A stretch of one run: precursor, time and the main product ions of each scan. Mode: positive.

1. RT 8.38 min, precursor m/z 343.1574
79.0533 12
92.0562 12
105.0332 40
107.0513 15
110.1043 12
114.0956 14
114.9549 16
143.9602 11
163.0743 100
164.0832 15
172.0912 14
197.0808 12
296.8294 12
341.2562 14

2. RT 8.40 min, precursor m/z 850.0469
143.0180 8
169.0681 10
205.1105 10
219.0652 8
245.9351 23
259.0960 8
259.9295 10
280.1568 9
318.9345 8
365.1281 8
441.0186 8
589.5433 8
808.0012 100
809.0203 15

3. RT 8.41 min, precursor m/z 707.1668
101.0576 8
150.0462 14
188.9854 14
190.9131 8
225.0460 12
299.0653 16
337.1183 13
361.0174 10
365.1333 10
366.1400 10
371.0862 9
373.1886 11
431.0869 10
707.1701 100

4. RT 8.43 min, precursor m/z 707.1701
91.0563 15
167.0518 11
208.0300 13
223.0692 17
225.0403 16
225.0636 20
269.0000 15
299.0663 11
301.0557 10
355.0730 9
357.0695 12
365.1509 10
374.1061 10
707.1768 100

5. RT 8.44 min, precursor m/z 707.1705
223.0623 13
225.0402 8
252.9686 7
267.0019 8
268.0051 7
311.9050 7
355.0774 14
357.0642 10
359.0475 7
365.1322 11
371.1001 8
373.1220 7
430.0916 8
707.1690 100

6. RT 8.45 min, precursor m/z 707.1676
176.9776 14
190.0206 12
225.0451 23
268.0163 12
283.0457 19
298.0948 14
326.9680 12
355.0696 19
365.1337 21
371.0983 13
373.0959 12
458.9414 14
464.8311 16
707.1657 100

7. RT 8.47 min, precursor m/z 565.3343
82.0683 6
123.0776 8
123.1140 6
199.0631 6
199.1027 6
247.2332 8
265.2721 6
281.3011 10
282.2806 23
299.3105 8
310.3099 14
327.3379 9
486.0335 6
565.3369 100

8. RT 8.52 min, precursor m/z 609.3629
123.0389 11
141.1319 7
155.0667 8
176.9894 6
228.0991 5
260.0620 6
261.1058 7
299.0651 6
404.7432 5
471.2130 5
514.6774 5
606.4250 7
607.4044 7
609.3611 100

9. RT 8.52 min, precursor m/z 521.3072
98.9617 7
107.0133 8
115.9628 9
137.0955 8
184.8719 7
186.8611 10
196.8902 9
241.0767 9
251.1906 10
260.8432 10
271.1077 9
301.0571 8
476.7065 8
521.3096 100

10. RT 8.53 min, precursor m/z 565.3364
116.9450 13
129.0922 10
153.1697 13
178.1387 14
181.1626 10
236.2533 16
238.2262 10
282.2780 34
283.2784 11
299.3011 19
310.3130 34
314.9276 13
327.3397 21
565.3320 100

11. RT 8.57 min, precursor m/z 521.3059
109.0884 8
115.9671 9
122.0748 11
140.0432 11
171.9811 8
189.0054 9
207.0541 9
235.1324 10
277.1566 8
344.9822 13
363.1804 10
380.2276 8
381.2285 9
521.3079 100

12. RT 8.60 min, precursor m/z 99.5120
78.9976 47
88.0043 90
89.0025 14
89.0283 5
97.0089 100
97.1113 8
98.0066 61

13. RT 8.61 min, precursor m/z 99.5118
78.9982 13
83.9369 6
87.9467 7
88.0043 72
88.9338 5
89.0035 23
93.0005 12
93.9979 11
97.0096 100
97.0483 3
97.9531 6
98.0020 19

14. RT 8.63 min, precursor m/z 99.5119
78.9477 3
78.9978 5
79.9948 5
80.9977 4
83.9946 3
88.0035 41
89.0027 14
97.0092 100
97.0611 3
97.1200 7
98.0066 23

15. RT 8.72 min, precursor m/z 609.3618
110.1043 5
111.0451 5
123.1186 4
126.0296 5
150.9802 5
190.9016 5
210.8639 4
212.0344 5
221.9791 4
235.1336 6
368.7134 4
393.1562 5
524.8178 5
609.3586 100

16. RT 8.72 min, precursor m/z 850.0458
164.9568 11
175.9894 10
209.0311 8
209.0794 8
238.9572 8
245.9350 14
250.9119 10
411.9346 9
447.3022 7
451.9503 7
655.9819 7
675.9794 18
808.0013 100
808.9961 9

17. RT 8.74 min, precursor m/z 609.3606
101.0598 3
108.0875 5
140.0422 4
143.1098 4
171.0169 3
175.1354 5
237.1069 4
239.9641 4
266.2723 4
271.1190 3
284.8012 3
365.1504 6
406.9118 5
609.3644 100

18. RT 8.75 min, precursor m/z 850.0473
108.0770 7
207.9200 8
236.9573 18
245.9385 9
342.0200 7
359.9471 7
451.9575 12
561.9765 8
655.9531 8
675.9730 11
808.0022 100
809.0056 14
846.5897 10
850.0440 17

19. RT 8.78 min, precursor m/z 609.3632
83.0818 5
95.0892 6
133.0880 4
153.0213 4
162.9059 4
172.0701 4
183.0607 5
186.1237 4
199.0578 6
265.2706 4
282.8158 5
295.2834 4
392.7443 4
609.3643 100

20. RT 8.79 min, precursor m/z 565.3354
95.0850 6
123.0798 10
176.1362 8
179.0791 6
227.0855 7
237.2171 6
281.2911 8
282.2825 11
299.3083 8
302.2148 7
309.2831 7
310.3130 14
524.4052 7
565.3337 100

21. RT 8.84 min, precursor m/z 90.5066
79.0006 39
88.0043 100
89.0001 31

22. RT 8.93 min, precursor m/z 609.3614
99.0331 4
125.0600 5
151.1078 5
157.0939 5
168.0873 5
175.0036 5
184.0733 5
232.2197 5
254.2592 5
311.3004 5
346.9445 5
415.0313 5
606.3092 5
609.3616 100

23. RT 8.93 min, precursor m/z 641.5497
81.0719 7
117.0838 6
123.0443 7
153.0922 6
190.9025 8
284.2941 11
304.2381 6
329.1619 8
364.3494 7
365.1382 7
417.3444 7
564.6600 6
602.1341 7
641.5458 100

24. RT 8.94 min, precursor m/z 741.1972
149.0445 40
167.0552 38
225.0418 55
239.0954 39
266.9986 28
281.0534 49
299.0620 100
300.0652 37
344.9772 34
355.0682 32
359.0310 47
415.0350 32
429.0901 43
503.1111 32

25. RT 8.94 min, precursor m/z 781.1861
123.0914 15
223.0549 16
225.0454 15
227.0339 17
268.9985 25
300.0676 24
355.0741 24
357.0646 26
359.0302 20
373.0935 15
445.1190 16
613.5216 15
693.9938 15
781.1904 100

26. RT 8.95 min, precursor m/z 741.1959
147.0654 14
149.0437 38
167.0550 38
226.0434 18
239.1014 16
281.0518 23
282.0534 14
299.0631 100
300.0630 33
355.0696 20
359.0294 27
415.0385 25
429.0924 28
503.1083 22

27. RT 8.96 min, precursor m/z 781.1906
267.0005 19
267.9992 13
282.0492 13
285.0083 13
299.0595 33
300.0645 12
301.0589 12
356.0745 13
373.1003 14
445.1213 15
613.5156 17
664.5539 12
693.9928 18
781.1814 100

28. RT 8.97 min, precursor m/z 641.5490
81.0705 12
85.0654 7
172.1120 7
176.9815 7
183.0665 9
237.1151 9
251.0287 6
253.1035 7
306.2784 13
357.9037 9
451.3645 7
592.9843 7
622.6279 14
641.5488 100

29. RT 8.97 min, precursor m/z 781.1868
149.0441 25
207.0300 30
223.0672 27
233.1743 25
282.0499 26
300.0631 30
301.0688 24
372.1033 26
446.1205 24
580.9816 29
693.9944 100
736.0394 40
779.4891 24
781.1953 71

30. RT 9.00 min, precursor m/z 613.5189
111.0787 4
121.1041 8
147.1225 3
151.1065 4
224.0137 4
272.8711 4
297.1382 4
334.2879 4
389.1854 4
401.0258 4
610.3712 16
610.4158 4
611.3660 13
613.5173 100

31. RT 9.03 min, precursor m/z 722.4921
251.0449 19
327.0797 60
383.1390 22
439.2089 47
440.2095 20
495.2695 91
496.2698 28
551.3370 16
607.3897 37
608.3914 12
663.4522 100
664.4564 31
665.4555 10
685.4370 17

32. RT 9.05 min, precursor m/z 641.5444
84.0455 7
91.0814 8
108.0910 8
135.0787 6
140.0771 9
172.9944 7
241.0938 9
255.0320 6
266.2772 8
295.1714 7
386.1774 7
591.4152 8
622.6360 9
641.5476 100

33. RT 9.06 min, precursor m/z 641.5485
87.0440 6
95.0849 7
131.9874 6
137.1095 6
152.9996 7
173.1201 7
181.0862 6
255.0741 7
337.0995 7
345.1588 6
353.1830 6
368.7077 7
639.7724 6
641.5514 100

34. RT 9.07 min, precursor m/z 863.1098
81.0299 38
99.0816 62
117.0907 64
157.1023 31
157.1208 34
175.1334 32
186.1246 79
215.1472 36
389.2527 38
447.2922 100
505.3324 51
563.3734 43
621.4197 53
795.5396 37

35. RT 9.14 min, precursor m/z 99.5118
78.9981 20
84.9955 6
88.0034 70
93.0572 8
97.0098 100
98.0078 22

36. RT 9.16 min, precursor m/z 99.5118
79.9949 4
83.0517 5
88.0039 57
89.0026 4
97.0082 100
97.0882 3
98.0061 5

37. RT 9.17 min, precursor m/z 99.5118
79.9950 14
81.0709 16
88.0050 72
89.0025 17
92.9454 22
93.0028 14
94.9453 8
97.0093 100

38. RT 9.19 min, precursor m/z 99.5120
82.0658 5
83.9362 4
84.9456 6
88.0049 29
97.0098 100
98.0055 19

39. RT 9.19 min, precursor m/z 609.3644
81.0681 3
99.0802 4
117.0893 4
137.0555 5
150.8650 4
165.0478 4
209.0897 4
227.0952 6
263.2380 3
291.1578 4
313.1378 4
324.3174 3
592.5939 5
609.3624 100

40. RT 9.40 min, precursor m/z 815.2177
149.0448 43
167.0557 38
225.0439 41
239.0939 41
267.0025 34
268.9791 40
281.0529 32
299.0605 67
300.0718 24
326.9608 23
355.0710 100
356.0695 55
415.0356 29
429.0880 37

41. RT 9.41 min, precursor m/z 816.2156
147.0623 27
149.0435 31
167.0575 19
239.0962 84
266.9946 17
281.0477 19
285.0065 21
299.0594 100
300.0637 16
326.9644 15
355.0723 88
356.0698 26
357.0717 17
429.0976 16

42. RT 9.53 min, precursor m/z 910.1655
87.0448 44
99.0813 43
101.0953 44
108.0856 49
115.0749 48
117.0919 91
137.1060 39
157.1229 42
159.1373 24
166.1274 79
175.1341 100
204.1544 20
233.1761 42
367.2715 18

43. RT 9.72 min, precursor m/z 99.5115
78.9977 9
88.0049 8
88.9999 10
97.0096 100
98.0036 16

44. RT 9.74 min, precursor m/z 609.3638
95.0868 3
108.0883 4
175.1308 3
181.0508 3
216.0563 3
265.2482 3
315.1527 3
321.3068 3
325.3054 4
355.0378 4
441.8249 3
563.3559 3
606.4022 4
609.3636 100

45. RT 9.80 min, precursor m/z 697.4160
81.0708 5
97.0669 4
97.1010 4
109.1012 4
110.1046 4
123.0849 7
127.0372 5
133.0991 4
157.1226 4
192.1719 4
234.1822 4
367.1899 4
390.7823 4
697.4110 100

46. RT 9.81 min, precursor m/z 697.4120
80.0213 5
83.0833 4
109.1021 4
123.0421 6
137.0606 4
157.0990 6
197.0878 4
229.0044 5
247.0043 4
247.2493 5
311.1479 4
327.1429 4
545.8573 4
697.4138 100

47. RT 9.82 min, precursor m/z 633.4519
87.0426 39
99.0788 59
108.0854 62
117.0904 100
137.1054 52
147.1148 23
157.1270 21
175.1366 26
186.1241 31
224.1735 20
230.8831 24
233.1783 36
262.2615 28
621.4256 19

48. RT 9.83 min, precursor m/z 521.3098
81.0672 4
95.0874 5
97.0630 4
123.0393 5
153.0932 4
169.0462 5
177.9840 4
208.0249 5
211.0083 4
223.0763 10
299.0605 17
338.1119 4
519.3204 4
521.3080 100

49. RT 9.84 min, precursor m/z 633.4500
87.0431 67
99.0766 34
108.0841 100
117.0897 87
137.1082 54
157.1212 26
166.1313 43
175.1303 57
186.1250 41
206.1393 25
233.1758 92
244.1664 30
505.3343 30
621.4163 37

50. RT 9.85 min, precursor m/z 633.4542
79.0669 26
81.0317 43
87.0427 83
101.0957 54
108.0854 69
115.0762 30
116.0790 26
117.0917 100
147.0785 28
166.1277 43
186.1249 66
206.1410 38
447.2931 82
505.3443 29

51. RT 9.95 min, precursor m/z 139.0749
96.9409 10
109.0706 9
115.9631 5
116.9283 6
116.9716 14
118.9674 5
121.0871 7
123.0845 5
126.9661 5
139.0771 100

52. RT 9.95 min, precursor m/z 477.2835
80.9463 19
83.0473 9
138.9073 11
151.0731 8
155.0731 8
190.9030 9
298.9895 7
305.1288 9
309.1343 9
337.0951 8
474.3451 8
475.2166 8
475.3535 9
477.2831 100

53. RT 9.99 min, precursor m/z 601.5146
80.9486 13
81.0251 3
108.0875 3
177.1608 3
250.1882 3
265.8784 3
284.8163 7
322.1606 4
366.8728 3
386.7795 4
402.1024 3
532.2946 3
550.0455 3
601.5150 100

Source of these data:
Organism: Homo sapiens
Instrument: maXis
Extract: ethanol extraction
Clinical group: rotavirus vaccine non-responder
Recent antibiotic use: <6 months
Material: stool
Data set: CMI - UVA Fecal Metabolomics 10.11.2018
